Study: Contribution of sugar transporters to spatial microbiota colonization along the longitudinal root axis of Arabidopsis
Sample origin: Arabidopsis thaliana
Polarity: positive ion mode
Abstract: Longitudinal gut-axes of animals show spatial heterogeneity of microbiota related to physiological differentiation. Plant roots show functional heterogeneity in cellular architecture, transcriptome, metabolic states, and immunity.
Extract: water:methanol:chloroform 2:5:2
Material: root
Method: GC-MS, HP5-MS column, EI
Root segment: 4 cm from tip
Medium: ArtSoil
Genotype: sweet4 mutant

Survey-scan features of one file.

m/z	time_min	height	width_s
232.0	15.79	1.8e3	3
289.1	15.87	2.1e3	2
155.0	15.88	7.0e3	2
114.0	15.88	1.8e3	2
156.1	15.88	1.3e4	2
354.1	15.88	1.0e4	2
128.0	15.88	5.2e3	2
158.0	15.88	2.1e3	2
224.0	15.88	1.7e3	2
333.1	15.92	5.7e3	2
292.1	15.92	2.7e3	2
115.0	15.94	4.8e3	7
174.0	15.94	4.6e3	2
200.0	15.94	2.0e3	3
359.1	15.94	1.5e4	2
374.2	15.94	1.2e4	2
101.0	15.94	1.1e4	3
116.0	15.94	8.4e3	2
188.1	15.94	7.0e3	2
72.1	15.94	6.7e3	12
172.0	15.94	6.0e3	2
99.0	15.94	3.8e3	4
70.0	15.94	3.1e3	7
175.0	15.94	2.9e3	3
214.0	15.94	1.7e3	2
173.0	15.94	8.0e3	3
171.0	15.94	7.6e3	3
132.0	15.94	5.5e3	3
242.0	15.94	3.4e3	2
86.0	15.94	2.9e3	3
201.0	15.95	2.7e3	3
285.1	15.95	2.2e3	3
214.0	15.99	1.8e3	2
88.0	15.99	1.7e3	3
227.0	16.00	1.5e4	2
186.0	16.00	9.4e3	2
84.0	16.00	5.3e3	2
128.0	16.00	4.9e3	2
102.0	16.00	4.8e3	3
89.0	16.00	4.3e3	3
185.0	16.00	3.7e3	2
130.0	16.00	1.2e4	3
257.1	16.00	9.8e3	3
202.1	16.00	8.2e3	2
158.0	16.00	7.0e3	2
233.1	16.00	6.2e3	4
232.1	16.00	6.0e3	2
170.0	16.00	4.3e3	2
142.0	16.00	3.9e3	4
156.0	16.00	3.4e3	2
216.1	16.00	3.1e3	3
200.0	16.00	2.5e3	2
114.0	16.00	2.2e3	2
199.0	16.00	2.1e3	8
211.0	16.00	2.0e3	2
93.0	16.00	1.7e3	15
213.1	16.00	6.2e3	2
215.0	16.00	3.7e3	12
144.0	16.00	3.1e3	2
241.0	16.00	2.2e3	2
62.9	16.00	1.8e3	2
152.9	16.01	2.3e3	3
141.0	16.01	2.1e3	12
108.0	16.01	1.8e3	4
85.0	16.01	2.6e3	10
290.1	16.01	2.1e3	2
71.0	16.01	3.1e3	8
299.1	16.01	2.7e3	2
437.2	16.02	9.9e3	11
187.0	16.02	9.7e3	2
311.1	16.03	1.7e3	2
439.2	16.03	2.3e3	10
303.1	16.04	1.8e3	11
308.2	16.05	1.3e4	2
264.0	16.06	2.3e3	5
338.1	16.06	1.9e3	2
323.1	16.08	8.2e3	5
248.0	16.08	5.2e3	5
262.1	16.08	1.1e4	4
320.2	16.08	9.5e3	5
324.1	16.08	4.8e3	5
347.1	16.08	2.5e3	8
278.1	16.08	2.5e3	6
334.1	16.08	3.8e3	5
466.2	16.08	2.7e3	6
335.1	16.08	2.0e3	5
119.0	16.09	6.7e3	6
351.1	16.09	5.6e3	4
376.1	16.09	2.2e3	4
292.1	16.09	2.0e3	7
274.0	16.09	1.9e3	4
277.1	16.09	7.5e3	5
263.1	16.09	3.5e3	6
250.1	16.09	3.4e3	4
273.1	16.09	5.9e3	5
291.1	16.09	5.2e3	5
104.0	16.09	5.2e3	7
365.1	16.09	1.9e3	5
151.0	16.09	1.7e3	9
305.1	16.10	1.2e4	4
